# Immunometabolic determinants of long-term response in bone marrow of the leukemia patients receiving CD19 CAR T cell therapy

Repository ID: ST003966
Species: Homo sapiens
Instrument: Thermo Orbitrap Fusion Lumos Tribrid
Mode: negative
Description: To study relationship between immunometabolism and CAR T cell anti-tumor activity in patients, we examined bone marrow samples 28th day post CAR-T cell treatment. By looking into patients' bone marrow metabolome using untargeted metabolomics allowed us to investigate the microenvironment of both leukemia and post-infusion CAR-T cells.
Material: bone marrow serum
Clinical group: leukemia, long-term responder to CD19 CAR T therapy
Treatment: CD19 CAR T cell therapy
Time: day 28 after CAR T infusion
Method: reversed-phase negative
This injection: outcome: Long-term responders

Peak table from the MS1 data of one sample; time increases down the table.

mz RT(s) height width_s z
356.0248 346 4.9e5 3 -
225.0644 346 4.8e5 3 -
552.0948 346 4.8e5 3 1
425.0086 346 4.7e5 4 1
506.0889 346 4.5e5 3 -
231.0873 346 4.2e5 3 1
349.0124 346 4.1e5 3 1
514.1096 346 3.8e5 3 -
507.0958 346 3.6e5 3 1
513.1098 346 3.5e5 3 -
365.1351 346 3.5e5 3 1
469.0997 346 3.4e5 2 -
339.0574 346 3.3e5 4 1
523.1412 346 2.7e5 2 -
394.0103 346 2.7e5 3 -
204.0800 346 2.3e5 3 -
311.0153 346 2.1e5 3 -
317.0629 346 1.8e5 3 -
152.1168 347 6.7e5 3 -
407.0035 347 3.4e5 3 1
176.0387 347 2.4e5 3 -
248.9189 349 5.9e5 48 -
188.9077 350 4.0e5 48 -
255.8223 350 3.3e5 5 -
257.8193 350 3.0e5 5 -
315.8641 350 2.9e5 48 1
205.8397 350 2.8e5 5 -
207.8368 350 2.8e5 5 -
328.8946 350 2.0e5 37 -
195.8111 350 1.8e5 4 -
219.8455 350 3.0e5 5 -
279.0986 351 3.8e5 3 -
261.0881 351 2.6e5 3 -
331.0609 351 2.4e5 2 -
249.0382 353 2.9e5 3 -
135.0452 353 2.6e5 2 -
288.9835 353 1.9e5 2 -
324.0571 353 8.0e5 2 1
315.0415 353 5.2e5 2 -
392.0447 353 2.6e5 2 -
206.9727 354 6.7e5 282 -
332.1718 354 2.1e5 6 1
334.9115 354 2.6e5 36 -
157.0507 357 3.0e5 3 -
465.1632 357 2.3e5 3 -
160.8422 357 4.1e5 32 -
753.3950 360 2.3e5 5 1
164.9273 360 1.7e5 48 -
941.9287 360 2.1e5 2 2
281.1119 361 2.7e5 2 -
166.1325 362 9.8e5 3 1
925.4516 363 3.8e5 2 1
319.1037 363 1.8e5 3 -
137.0244 363 7.6e5 3 1
158.0823 364 4.3e5 2 -
190.0544 364 2.0e5 2 -
256.9552 365 3.0e5 50 -
338.0883 366 1.8e5 3 -
207.8368 367 3.1e5 24 -
197.8081 367 2.6e5 14 -
195.8111 367 2.1e5 14 -
205.8397 368 3.5e5 24 -
266.9238 368 1.7e5 36 -
293.1145 369 7.2e5 2 1
328.1517 370 4.0e5 3 -
254.0605 370 2.7e5 2 -
298.0869 370 2.6e5 2 -
170.8333 371 2.1e5 25 -
259.8162 371 1.7e5 24 -
125.8732 372 1.9e5 25 -
215.8685 372 3.9e5 26 -
217.8656 372 2.7e5 26 -
534.2573 374 3.8e5 3 1
400.0711 376 2.5e5 3 -
406.1424 376 3.3e5 4 1
1075.5179 377 5.9e5 2 1
537.2555 377 2.1e5 2 -
632.7414 379 9.6e5 2 2
628.2333 379 4.8e5 2 2
623.7591 379 3.7e5 2 2
620.7516 379 2.4e5 2 -
1226.5418 379 2.1e5 2 -
684.7948 380 8.0e5 2 2
704.7677 380 3.3e5 2 -
700.7619 380 2.0e5 2 -
1040.4781 380 5.2e5 2 1
172.9914 380 3.5e5 4 -
641.2791 380 3.3e5 2 -
539.7087 380 2.4e5 2 2
130.0589 380 1.9e5 2 -
165.0194 381 8.6e5 9 1
171.0122 381 1.2e6 3 1
159.0663 381 5.1e5 7 1
188.0929 382 2.2e5 2 -
363.1199 382 2.0e5 2 -
178.0510 383 1.2e6 3 -
187.0144 383 2.6e5 4 -
282.9938 383 1.1e6 4 1
319.9838 383 6.8e5 4 1
281.1006 383 6.6e5 3 1
259.0135 383 4.2e5 4 1
1075.5180 383 1.9e5 2 -
757.7727 384 8.8e5 2 2
753.2988 384 8.3e5 2 2
750.2916 384 5.5e5 2 2
773.2723 384 3.9e5 3 2
761.2831 384 3.1e5 2 2
768.7642 384 2.6e5 2 2
178.2959 384 2.0e5 7 -
195.8110 385 2.7e5 7 -
241.1194 385 1.7e5 2 -
197.8081 385 3.1e5 5 -
476.1929 385 1.8e5 2 -
331.0914 386 1.0e6 2 1
145.0619 386 9.4e5 3 -
417.0424 386 3.4e5 2 -
371.0365 386 2.9e5 2 -
131.0714 386 2.7e5 3 -
363.0287 386 2.3e5 2 -
362.0207 386 2.1e5 2 -
321.0626 386 1.9e5 3 -
399.0789 386 1.8e5 2 -
393.0619 386 1.7e5 2 -
910.4459 387 1.8e5 2 2
205.8397 388 2.8e5 38 -
207.8367 388 2.6e5 41 -
949.3913 388 1.7e5 2 -
352.8538 388 1.7e5 42 -
678.2930 389 1.7e5 2 -
747.3692 389 8.6e5 2 1
225.8974 389 4.3e5 92 -
763.3275 389 2.7e5 2 -
242.9436 389 1.8e5 48 -
837.7834 390 4.6e5 2 2
828.8005 390 3.0e5 2 2
414.0982 390 1.9e5 3 -
833.2750 390 4.0e5 3 2
1258.6226 391 3.9e5 2 2
441.2359 392 8.3e5 3 1
400.0964 392 7.1e5 2 1
782.2908 392 2.0e5 3 2
835.3484 392 1.9e5 2 -
277.1556 393 8.7e5 2 -
428.0773 393 1.3e6 2 1
259.0025 393 2.0e5 3 -
649.2850 394 4.4e5 3 1
121.0295 394 2.9e5 31 -
768.8213 394 2.2e5 3 -
302.1148 395 5.2e5 2 -
129.0489 395 2.0e5 4 -
221.8425 396 3.3e5 41 -
544.2033 396 1.3e6 2 2
1089.4137 396 5.8e5 2 1
215.0924 396 4.9e5 14 1
254.9285 396 2.0e5 3 -
555.1940 396 1.9e5 2 -
259.0136 397 7.8e5 5 -
367.0515 397 7.7e5 3 1
404.0415 397 7.2e5 3 1
187.0144 397 5.6e5 5 1
343.0712 397 5.0e5 3 1
299.9262 397 4.8e5 3 -
309.9551 397 4.4e5 3 -
349.9086 397 4.4e5 3 -
162.8392 397 4.1e5 45 -
273.9781 397 4.0e5 5 -
236.9884 397 3.8e5 5 -
289.8974 397 3.6e5 3 -
265.0307 397 3.4e5 5 -
349.0883 397 3.4e5 3 1
351.9056 397 3.1e5 3 -
291.8945 397 3.0e5 3 -
274.9859 397 3.0e5 5 -
301.9232 397 2.8e5 3 -
359.0434 397 2.8e5 3 -
228.9808 397 2.7e5 4 -
433.1461 397 2.7e5 3 -
291.0303 397 2.6e5 4 -
488.0990 397 2.5e5 2 -
332.9765 397 2.3e5 4 -
394.0125 397 2.3e5 3 -
256.9947 397 2.2e5 4 -
291.9889 397 2.0e5 4 -
369.9661 397 2.0e5 4 -
281.9977 397 2.0e5 4 -
358.0358 397 1.8e5 3 -
349.0143 397 1.7e5 3 -
263.0352 397 1.7e5 4 -
321.0461 397 1.7e5 3 -
255.8222 397 5.8e5 41 -
259.8161 397 1.8e5 41 -
219.8455 398 4.8e5 46 -
364.0474 398 2.2e5 3 -
527.6923 399 2.0e5 2 -
279.9896 399 2.0e5 4 -
379.1275 400 4.3e5 3 -
419.0733 400 2.3e5 2 -
162.9825 400 2.4e5 79 -
827.3218 400 1.9e5 2 -
456.0629 400 1.7e5 2 -
270.0441 401 1.2e6 2 1
260.0153 401 6.8e5 2 1
338.0317 401 2.1e5 3 -
919.4169 401 2.3e5 2 1
688.7854 401 2.2e5 2 2
158.0823 401 1.9e5 3 -
523.7261 402 1.2e6 2 2
1048.4592 402 7.9e5 2 1
552.2370 402 7.0e5 3 2
186.1136 402 3.8e5 3 -
590.3677 402 2.6e5 3 -
1105.4807 402 2.0e5 2 -
280.9929 403 4.9e5 3 -
201.1132 403 4.8e5 2 -
282.9914 403 4.7e5 3 -
578.2469 403 3.1e5 2 -
563.2108 404 8.6e5 2 2
239.9031 404 5.9e5 44 -
209.0455 404 3.2e5 3 -
1127.4280 404 2.7e5 2 -
350.1511 404 2.3e5 2 -
131.0714 405 1.2e6 3 -
862.3952 405 8.3e5 3 1
664.2579 405 4.5e5 3 2
264.0877 406 1.7e5 2 -
1194.5743 407 3.4e5 2 2
334.9114 407 1.9e5 41 -
969.3603 408 1.1e6 2 1
456.2009 408 3.0e5 3 1
484.1767 408 2.6e5 3 -
470.0880 408 2.2e5 2 -
392.1829 409 3.3e5 3 -
613.2378 409 3.9e5 3 2
172.0980 409 3.1e5 3 -
740.2904 410 9.4e5 2 1
283.0822 411 6.1e5 3 -
195.0640 411 1.8e5 3 -
257.8192 412 4.9e5 41 -
626.2475 412 3.2e5 2 1
164.9273 412 1.8e5 43 -
781.3506 413 7.2e5 2 1
193.0700 413 2.1e5 2 -
855.3174 413 1.2e6 2 1
728.7690 413 3.6e5 3 2
304.0212 414 3.9e5 3 1
497.2046 415 2.3e5 2 -
503.1057 415 4.3e5 3 -
459.1513 415 2.5e5 2 -
366.1016 416 2.5e5 3 -
202.1085 416 1.8e5 2 -
381.0761 416 9.1e5 3 1
439.1612 416 2.3e5 3 -
212.0022 417 2.6e5 3 -
385.1504 418 3.8e5 3 -
185.0819 418 1.9e5 8 -
145.9309 419 8.2e5 415 -
229.8743 419 2.8e5 73 -
144.9235 419 2.5e5 43 -
134.8946 419 2.0e5 53 -
165.0557 419 1.0e6 3 1
679.7800 419 2.0e5 3 2
273.0979 419 2.0e5 19 -
265.8509 419 2.0e5 53 -
207.0856 420 3.9e5 3 -
206.0822 420 3.6e5 3 -
273.1244 421 8.4e5 3 1
955.4895 421 3.4e5 3 1
385.1017 421 1.8e5 2 -
136.0404 421 1.8e5 2 -
217.1081 422 4.3e5 4 1
1323.5133 422 7.7e5 2 1
211.0975 422 7.1e5 3 -
687.7100 422 4.8e5 2 2
692.2177 422 3.9e5 2 2
277.0692 422 3.6e5 3 -
683.2361 422 3.1e5 2 2
680.7297 422 2.0e5 2 -
437.1431 423 3.7e5 2 -
130.9925 425 5.9e5 51 -
194.9886 425 3.7e5 52 -
272.0540 425 2.7e5 3 -
310.0504 425 2.5e5 2 -
458.1386 426 1.1e6 2 -
718.7281 426 1.1e6 2 2
734.2195 426 1.1e6 2 2
351.1109 426 8.3e5 2 2
726.7384 426 7.9e5 2 2
261.1343 426 6.9e5 2 -
178.2951 426 6.7e5 3 -
738.7271 426 6.3e5 2 2
127.0764 426 5.4e5 4 -
746.7346 426 4.4e5 2 2
158.9786 426 4.2e5 162 -
697.2175 426 4.0e5 2 -
115.9207 426 3.7e5 43 -
737.7361 426 3.1e5 2 -
741.2183 426 2.9e5 2 1
749.7196 426 2.8e5 2 2
414.9925 426 2.8e5 3 -
229.1081 426 2.6e5 3 -
1417.5337 426 2.3e5 3 -
239.0148 426 2.2e5 4 -
722.2313 426 2.2e5 3 2
730.2456 426 2.2e5 2 -
174.3180 426 2.1e5 3 -
246.0749 426 2.0e5 8 -
249.0191 426 1.9e5 4 -
718.2323 426 1.7e5 3 -
259.1186 426 1.7e5 22 -
151.0708 427 6.4e5 514 -
121.0444 427 4.1e5 219 -
233.9308 427 2.5e5 125 -
745.7137 427 2.4e5 2 -
200.1293 427 1.8e5 2 -
153.0922 427 1.7e5 2 -
265.0846 428 9.2e5 4 1
359.1248 428 3.1e5 2 -
1287.6049 429 5.7e5 2 2
425.1457 429 2.7e5 2 -
485.1667 429 8.2e5 3 -
141.0921 429 2.7e5 3 -
231.1238 429 2.3e5 4 -
255.1139 431 1.2e6 3 1
146.0248 431 3.5e5 3 -
339.0963 431 3.1e5 2 -
208.9725 431 7.0e5 6 -
203.0020 431 3.4e5 3 -
285.9085 431 2.0e5 44 -
100.9336 432 3.2e5 42 -
604.2327 432 1.9e5 2 -
199.0976 432 2.4e5 6 -
639.7197 433 1.1e6 3 2
1258.4628 433 8.2e5 2 1
180.9735 433 6.0e5 98 -
636.7118 433 5.8e5 3 2
173.0819 433 5.2e5 4 -
655.1845 433 4.7e5 2 2
647.7033 433 4.2e5 2 2
343.1399 433 3.8e5 3 -
178.2967 433 3.7e5 3 -
659.6925 433 3.3e5 2 -
315.0987 433 2.8e5 3 -
1280.4453 433 1.7e5 3 -
662.6835 433 1.7e5 2 -
543.2814 434 8.6e5 3 1
230.9559 434 1.9e5 42 -
589.2329 434 1.0e6 5 1
154.9743 434 1.8e5 42 -
294.1127 435 4.0e5 4 2
585.2724 435 2.0e5 2 -
242.9435 435 2.3e5 41 -
381.0761 437 7.8e5 3 1
144.0455 437 4.2e5 3 -
385.1503 437 1.8e5 3 -
209.0795 438 5.4e5 3 -
151.0401 438 4.2e5 3 -
125.0972 438 2.5e5 3 -
189.1132 438 2.2e5 3 -
1209.5547 439 1.3e6 3 2
273.1244 439 1.2e6 3 1
255.1139 439 9.1e5 3 1
317.1144 439 8.4e5 3 1
339.0963 439 1.8e5 3 -
494.1936 439 1.9e5 2 -
222.0485 440 1.9e5 2 -
462.2040 441 1.9e5 2 -
254.9945 442 8.0e5 4 1
527.2864 442 4.5e5 3 1
316.9651 442 3.7e5 3 1
340.9453 442 2.6e5 4 -
244.9657 442 1.7e5 5 -
269.1506 442 3.0e5 3 -
539.2501 443 6.5e5 3 1
482.0699 443 3.4e5 3 -
194.0458 443 1.8e5 2 -
198.0230 443 1.0e6 2 -
362.0430 443 5.8e5 2 -
504.0518 443 2.6e5 3 -
134.0611 443 2.0e5 2 -
609.2533 444 4.8e5 3 1
437.1433 444 4.7e5 2 -
391.1376 444 3.3e5 2 -
729.2801 444 2.2e5 3 -
514.0781 444 2.2e5 2 -
207.0121 445 3.0e5 4 -
227.0925 446 3.9e5 3 -
259.1186 446 1.8e5 8 -
255.1139 447 3.5e5 3 -
341.9680 448 6.3e5 3 -
304.9783 448 2.1e5 2 -
211.1339 448 1.8e5 3 -
187.0976 448 1.7e5 66 -
370.1589 449 4.1e5 3 -
445.2083 449 1.9e5 3 -
151.0764 449 3.5e5 3 -
283.1186 449 2.1e5 5 -
243.1238 449 2.1e5 3 -
138.0197 450 4.2e5 14 -
615.1031 450 2.7e5 4 1
407.2079 450 2.6e5 2 -
